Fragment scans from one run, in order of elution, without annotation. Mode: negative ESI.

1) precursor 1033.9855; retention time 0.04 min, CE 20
112.9853:100 68.9955:7

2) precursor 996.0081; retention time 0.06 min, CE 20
974.1337:14 968.0080:16 956.0549:16 952.7269:11 922.0865:14 877.5787:12 872.2059:12 853.9520:11 805.9924:54 789.9914:18 694.9730:12 693.9740:33 653.3203:10 615.3236:11 610.9352:19 603.9630:60 581.9583:100 469.9395:26 417.4635:26 379.9355:21 357.9312:30 340.8627:13 326.9949:11 286.7130:19 185.9422:19 137.8519:15 122.9630:11 61.9889:13

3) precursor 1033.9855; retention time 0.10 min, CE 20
112.9857:100 68.9944:5

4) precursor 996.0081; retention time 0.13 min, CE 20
827.9852:25 805.9849:19 743.1171:11 727.9872:11 727.9581:14 725.0265:9 705.9902:11 693.9698:21 643.8246:11 622.6102:16 603.9602:22 591.6351:11 581.9587:100 580.9020:11 469.9448:41 379.9288:19 369.9497:13 357.9312:38 334.9083:12 330.8894:13 279.9394:10 245.9164:16 236.1373:15 203.2182:11 151.0190:9 122.9706:21 107.9858:10 65.0013:16

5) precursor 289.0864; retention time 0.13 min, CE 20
289.0859:100 286.1892:8 268.9037:7 268.1018:5 253.1637:3 220.8073:4 220.1320:8 212.0505:4 206.0017:4 187.1853:3 156.9435:13 89.0381:22 72.0967:23 59.0134:15 57.0358:4

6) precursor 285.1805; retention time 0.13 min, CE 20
281.9547:37 275.6996:11 264.8980:10 263.3203:14 255.8177:22 243.9600:28 236.1694:12 225.2861:5 225.1609:21 225.1145:41 223.2046:61 221.9567:17 203.1637:10 202.9210:16 121.9941:33 120.9559:25 111.0221:7 108.0880:6 59.0142:100 57.0376:15 51.0626:35

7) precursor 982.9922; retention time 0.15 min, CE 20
982.9818:26 960.1740:7 918.9861:4 913.7809:7 904.2450:6 891.2717:4 882.8046:6 830.2340:12 827.6718:5 819.1758:5 808.9952:49 807.9872:15 806.9868:31 805.9905:10 766.1850:7 711.0316:9 675.0905:21 650.1088:6 640.2986:7 616.8930:9 515.1577:12 422.7246:5 395.2453:9 192.9771:4 122.9672:15 100.9333:12 99.0915:9 61.9891:100

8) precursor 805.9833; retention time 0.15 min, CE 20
805.9848:100 793.2173:4 780.9530:8 766.8296:5 725.8503:4 696.9160:4 670.4132:5 658.8030:6 657.8342:8 641.7980:5 635.9451:3 633.0860:4 579.3929:7 543.9590:12 518.2382:3 501.8989:4 497.6650:3 476.8655:4 464.2074:7 421.9337:6 402.1771:6 379.1634:5 338.3010:4 304.0002:4 284.0067:6 247.2052:8 241.9074:5 123.9672:12

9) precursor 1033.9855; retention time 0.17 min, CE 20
112.9854:100 68.9956:8

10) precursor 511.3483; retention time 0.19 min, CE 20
452.3276:5 451.3270:100 433.3230:5 430.1893:5 397.8677:4 346.8942:9 329.8029:7 305.0733:5 265.0217:4 227.2095:5 184.0087:6 141.0175:18 43.9423:5

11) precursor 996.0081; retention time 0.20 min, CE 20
976.8494:20 937.2793:11 805.9836:100 789.9808:13 767.0892:15 727.9910:10 705.4825:13 698.0002:11 693.9753:18 679.4588:7 678.6439:8 667.9319:8 606.1085:12 603.9622:19 593.9703:34 581.9550:83 565.9695:8 508.6779:12 503.9568:19 469.9454:82 380.3551:9 379.9304:54 368.8545:7 357.9322:20 245.9211:8 239.2125:11 151.0179:21 149.0140:9

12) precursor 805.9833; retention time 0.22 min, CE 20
805.9855:100 802.0547:3 745.7199:5 732.0809:9 725.8784:5 708.1249:5 685.7142:5 614.2806:9 593.5469:10 543.9590:7 482.8539:4 452.9929:9 440.7773:3 418.6787:8 370.6856:5 368.7744:6 233.7778:4 215.0973:4 181.1530:5 168.9708:6 157.0042:4 149.8679:5 143.9882:8 126.1238:5 122.9685:9 91.9190:3 87.9888:4 81.0387:3

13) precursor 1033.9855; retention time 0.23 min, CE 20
112.9853:100 68.9948:7

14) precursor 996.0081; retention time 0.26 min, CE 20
946.8036:12 900.6994:31 894.9164:12 827.9830:19 819.7736:13 818.3535:17 805.9744:44 735.5535:12 719.4703:17 693.9734:43 610.4108:14 603.9637:100 593.9786:15 581.9587:62 513.2033:22 503.9649:32 495.0331:13 469.9447:81 379.9292:20 357.9271:35 315.9111:26 313.8213:33 269.7988:13 264.9080:16 223.0133:12 200.0643:17 151.0185:13 147.8073:25

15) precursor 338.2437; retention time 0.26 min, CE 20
338.2419:100 320.2357:18 267.0956:7 225.1603:7 224.1814:4 223.8644:7 192.1721:5 186.1785:6 166.9564:21 147.1618:2 124.0484:6 112.0754:11 54.0290:2

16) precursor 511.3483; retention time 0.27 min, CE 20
452.3307:24 451.3294:100 443.1946:7 429.9237:9 408.8949:11 347.0102:27 346.9521:6 337.0620:10 327.9503:6 307.0005:6 304.0853:15 285.9483:9 277.9995:6 271.0026:11 265.0097:8 247.8124:8 218.1463:5 204.9706:5 202.0114:18 183.0019:34 141.0040:5 97.0816:5 93.9504:5

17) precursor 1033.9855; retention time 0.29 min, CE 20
112.9854:100 68.9952:12

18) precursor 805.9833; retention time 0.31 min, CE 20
805.9845:100 785.9736:2 785.9036:4 767.3586:3 765.9637:5 753.1401:5 728.8868:7 724.1006:3 704.8459:6 703.8593:7 687.4625:7 639.5418:4 606.0573:4 601.8215:2 596.8533:4 588.3686:2 495.2323:3 408.4875:6 403.7256:8 354.8873:4 348.2090:3 247.1595:8 228.9415:2 184.9196:3 141.9852:3 122.9709:2 89.1266:4 79.8853:2

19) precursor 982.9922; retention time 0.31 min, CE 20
982.9880:13 967.9767:12 920.8304:8 884.2310:5 880.8036:4 865.8619:4 808.9911:25 807.9943:8 806.9879:4 805.9851:13 749.8544:6 664.2810:6 641.4282:5 566.9417:9 501.7049:5 415.7252:4 413.2208:6 407.0730:5 353.9845:7 353.8014:8 265.9044:6 265.1456:5 212.7951:4 191.9749:9 149.9171:4 100.9663:10 61.9891:100

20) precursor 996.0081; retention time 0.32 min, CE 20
978.3163:12 897.0386:11 834.7546:20 831.9658:14 828.5007:16 827.9914:27 811.8620:12 805.9943:30 794.8231:17 789.9817:38 789.5024:15 733.1820:19 705.9821:19 693.9734:35 603.9563:70 581.9564:100 536.5617:41 534.0842:25 496.1157:12 469.9452:65 409.6612:12 357.9326:53 313.6977:13 247.9220:20 190.0528:19 122.9671:12 111.0042:44 58.9276:13

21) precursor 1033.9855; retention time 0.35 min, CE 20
1033.9827:6 112.9852:100 68.9954:9

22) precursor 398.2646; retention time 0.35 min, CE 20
398.2632:4 339.2448:7 338.2435:100 325.4004:4 315.7693:8 231.8584:5 176.9830:5 130.9895:6 59.0145:51

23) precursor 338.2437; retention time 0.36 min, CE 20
338.2443:100 327.7876:9 320.2305:30 296.2346:3 276.1407:6 273.9371:9 273.8336:4 260.0498:4 256.8931:6 225.1768:12 225.1596:10 174.0588:26 153.1019:11 83.0499:28 80.9199:5 41.9994:26

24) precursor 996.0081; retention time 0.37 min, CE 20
976.5992:13 953.8325:10 855.1685:13 805.9811:87 789.9836:21 694.9648:9 693.9683:28 603.9551:46 594.4193:17 593.9701:16 581.9562:100 503.9625:11 498.8283:10 481.9627:11 469.9447:44 379.9350:16 357.9304:42 245.9172:15 232.9040:11 227.7756:12 223.0198:25 190.2394:15 188.9963:11 182.9684:15 168.9754:21 123.8489:10 122.9691:11 55.9467:15

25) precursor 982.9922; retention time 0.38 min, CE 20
952.8634:7 906.4717:6 902.8146:15 869.7209:10 855.1178:8 808.9944:57 807.9947:9 806.9822:26 805.1634:7 776.0950:7 676.4096:7 626.8322:8 599.2328:8 512.8962:10 482.2829:7 456.4904:11 444.9889:6 329.3452:6 323.9609:6 297.1501:6 287.2837:12 272.2035:15 261.7164:7 243.8569:11 188.8912:9 146.0460:6 134.9847:7 61.9887:100

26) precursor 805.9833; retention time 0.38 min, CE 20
805.9832:100 801.3117:3 789.3362:3 775.5262:12 761.8912:3 724.7924:3 664.8511:4 628.1549:3 550.2744:5 523.4564:4 506.1114:3 483.3831:5 454.0510:4 429.9696:4 426.2304:6 408.7684:4 393.9336:6 378.6562:4 353.9321:3 288.8284:7 228.9362:7 205.9768:4 124.9635:5 116.9728:4 102.1270:3 62.9964:4 61.9683:3 48.9178:7

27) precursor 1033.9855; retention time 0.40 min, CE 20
112.9856:100 68.9971:9

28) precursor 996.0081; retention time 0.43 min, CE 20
952.9747:21 936.8123:12 827.9818:15 806.9890:13 805.9825:63 799.4543:10 744.3146:14 725.6166:12 701.5750:17 693.9676:43 603.9586:32 593.9731:25 582.9534:15 581.9567:82 572.8389:12 536.5446:10 503.9650:29 481.9649:12 469.9434:100 462.9879:11 403.9004:16 379.9332:20 357.9326:57 223.1061:13 143.9895:27 90.9969:11 75.0052:27 61.9866:13

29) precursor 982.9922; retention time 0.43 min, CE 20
982.9813:15 964.9579:7 963.7093:10 963.3048:5 943.9713:5 939.0148:6 930.8654:8 912.4877:14 878.8148:10 857.3764:10 816.7709:9 808.9924:18 808.9244:9 807.9932:19 806.9879:9 589.5760:11 479.0132:12 473.8631:9 368.3343:6 343.9265:8 265.0104:15 233.9426:12 143.9881:19 141.0179:12 100.9648:9 76.9136:5 61.9886:100 43.9356:5

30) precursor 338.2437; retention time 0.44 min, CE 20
338.2434:100 320.2357:21 313.0155:5 266.8063:6 254.1878:7 226.1634:17 225.1579:15 225.1089:5 189.0682:5 130.0883:2 83.0475:8 59.0131:11

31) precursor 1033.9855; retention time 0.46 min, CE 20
1033.9863:5 112.9853:100 68.9966:9

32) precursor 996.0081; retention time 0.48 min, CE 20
914.1986:11 891.6243:12 861.7866:10 834.5436:10 828.9918:13 805.9835:73 786.6830:11 693.9734:27 646.7726:16 603.9625:30 581.9574:100 565.9565:8 550.4374:9 503.9640:14 481.9608:12 469.9421:50 417.3848:13 408.6771:13 381.1862:17 380.1654:7 379.9296:16 357.9321:45 357.8786:11 307.0007:13 259.0417:9 194.9908:9 151.0187:9 133.1725:7

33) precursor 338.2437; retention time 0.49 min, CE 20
338.2457:100 322.1426:15 320.2346:13 294.1801:26 291.6826:17 274.3109:23 273.7644:10 262.2958:8 238.9062:16 225.1590:20 223.2669:17 209.9859:22 207.1455:16 151.1254:2 74.9937:5 52.9015:7

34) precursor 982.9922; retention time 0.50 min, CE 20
982.9973:19 974.6573:6 973.2998:5 900.9363:5 818.8131:5 809.9975:6 809.0016:14 807.9941:12 806.9984:10 805.9822:7 761.2300:8 714.7338:4 637.7288:6 582.7350:7 398.4853:10 369.3664:7 307.7012:4 271.9851:4 246.9050:4 211.2065:8 192.9713:8 191.9753:6 176.7935:7 140.8529:5 85.0061:9 61.9884:100 45.9924:6

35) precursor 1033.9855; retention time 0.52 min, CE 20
112.9853:100 68.9967:5

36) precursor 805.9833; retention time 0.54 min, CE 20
805.9835:100 766.7428:4 765.9662:4 746.0890:4 723.9323:3 703.8223:2 680.9266:3 675.9486:8 654.8131:6 641.8491:3 622.7499:2 606.4509:3 597.6364:3 583.4312:3 560.2593:3 539.0102:4 501.2528:3 493.2097:2 489.3893:4 432.4484:4 278.2965:4 268.2942:2 256.9654:6 248.2995:3 233.8554:6 202.9359:2 174.9821:3 62.9777:2

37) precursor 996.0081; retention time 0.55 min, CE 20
976.7953:14 898.8193:13 819.0366:7 816.2047:11 805.9816:37 705.9869:7 693.9741:43 663.5455:7 644.2482:12 603.9637:41 593.9827:11 582.9609:8 581.9561:77 565.9626:11 532.7518:10 481.9638:15 469.9409:100 391.8809:8 379.9297:26 374.4618:15 357.9307:40 273.3162:8 206.9905:8 151.0187:8 143.9922:8 126.0263:16 122.9717:14 118.9658:10

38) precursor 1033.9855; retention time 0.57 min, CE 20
1033.9800:4 112.9854:100 68.9956:5

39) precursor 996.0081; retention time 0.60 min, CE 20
959.0955:13 924.3031:11 898.7462:15 894.8750:11 880.8552:10 841.1825:10 827.9832:13 827.0417:11 805.9857:63 784.2191:16 727.9958:17 716.2020:18 700.6361:11 693.9724:52 603.9625:35 593.9789:23 581.9573:48 503.9639:19 469.9425:100 357.9328:40 309.9171:19 295.7683:16 275.8149:19 245.9185:27 220.1057:13 187.9472:18 168.9670:13 141.0179:18

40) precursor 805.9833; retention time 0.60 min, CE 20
805.9841:100 790.8118:6 785.9717:4 745.0652:3 726.5244:5 700.9790:5 674.1973:4 668.8215:6 665.0157:3 642.9341:4 638.8258:5 614.8318:7 591.9225:3 583.0300:6 577.9964:4 545.6704:13 482.9688:5 456.8173:7 414.3007:5 342.8734:3 325.3063:3 274.0430:5 261.1209:6 235.9185:3 217.9814:9 217.7767:7 161.2032:3 97.0639:4

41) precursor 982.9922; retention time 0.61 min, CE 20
983.0008:27 961.0246:36 953.4047:17 928.1219:20 915.2501:12 914.2095:32 845.9005:26 818.9966:16 812.2184:11 808.9877:46 808.9536:30 807.9785:18 806.9792:38 693.1995:29 619.3379:12 614.9438:14 614.0908:11 527.1281:18 520.5110:17 447.4481:26 338.2294:25 319.1877:34 215.7504:17 182.9732:17 182.0935:30 175.7967:27 73.0474:17 61.9890:100

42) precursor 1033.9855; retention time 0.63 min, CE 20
1033.9819:5 112.9851:100 68.9954:6

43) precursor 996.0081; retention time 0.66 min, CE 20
914.0640:16 896.5659:14 865.8378:11 827.9921:19 805.9837:63 804.9958:23 727.9965:12 725.9991:14 705.9818:16 693.9677:15 628.0071:29 603.9586:100 581.9637:89 574.3284:13 481.9691:19 469.9418:46 451.9510:11 424.1497:11 379.9305:29 371.9714:16 357.9303:41 305.2177:11 245.9182:17 151.0174:35 141.0180:23 122.0788:35 107.0971:12 60.0644:31

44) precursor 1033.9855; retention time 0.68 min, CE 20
112.9856:100 68.9955:7

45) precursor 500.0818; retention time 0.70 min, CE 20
356.9785:5 325.1858:9 325.0682:8 281.0775:5 196.9904:6 195.9915:100 187.0667:5 168.0292:7 167.0840:5 152.0019:89 125.0956:5 124.0068:77 105.0171:5 87.0102:6 79.9570:10 50.9509:5

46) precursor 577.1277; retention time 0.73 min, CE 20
483.2358:10 464.9638:15 450.9914:11 389.7927:11 375.9492:16 343.0407:12 302.0750:10 298.1648:11 286.9781:10 285.0735:11 278.0819:10 276.1960:11 274.0315:15 273.0370:100 271.1293:15 259.1149:12 245.0412:30 216.0362:9 187.0707:19 145.0153:10 131.0331:13 129.0189:13 128.0310:10 127.0385:13 124.0058:31 115.0004:14 112.9858:13 78.9565:19

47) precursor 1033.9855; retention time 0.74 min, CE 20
112.9852:100 68.9949:10

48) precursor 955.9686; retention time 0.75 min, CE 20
955.9708:28 806.9873:6 805.9855:100

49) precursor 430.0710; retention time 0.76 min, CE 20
336.1959:6 162.9815:100 118.9926:91

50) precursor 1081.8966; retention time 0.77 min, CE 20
956.9650:8 955.9708:100 805.9836:27 414.9609:4 259.2100:5 160.8946:9 116.9069:23

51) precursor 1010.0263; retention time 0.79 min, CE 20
1010.0163:20 1003.5189:6 969.9554:6 948.3230:7 856.9277:15 846.5428:7 805.9864:27 777.0027:13 704.2930:21 677.2055:9 669.9724:7 606.1940:6 592.7116:16 556.4539:6 548.9712:11 548.7473:7 526.0916:7 477.1591:10 468.8535:7 416.0230:8 308.2807:5 279.9746:12 272.2488:8 172.9885:7 160.1200:9 135.0708:15 121.1324:8 89.0238:100

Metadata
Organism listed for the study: Mesocricetus auratus
Acquired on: Agilent 6545 QTOF
Preparation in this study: Right brain hemisphere snap-frozen, lipids extracted at CEMBIO; reversed-phase UHPLC (Poroshell 120 EC-C18) with Agilent 6545 QTOF-MS, positive and negative ESI, iterative MS/MS.
Sample: material: Brain; chromatography: Reversed phase; Agilent InfinityLab Poroshell 120 EC-C18 (100 x 3mm,2.7um)
Dataset: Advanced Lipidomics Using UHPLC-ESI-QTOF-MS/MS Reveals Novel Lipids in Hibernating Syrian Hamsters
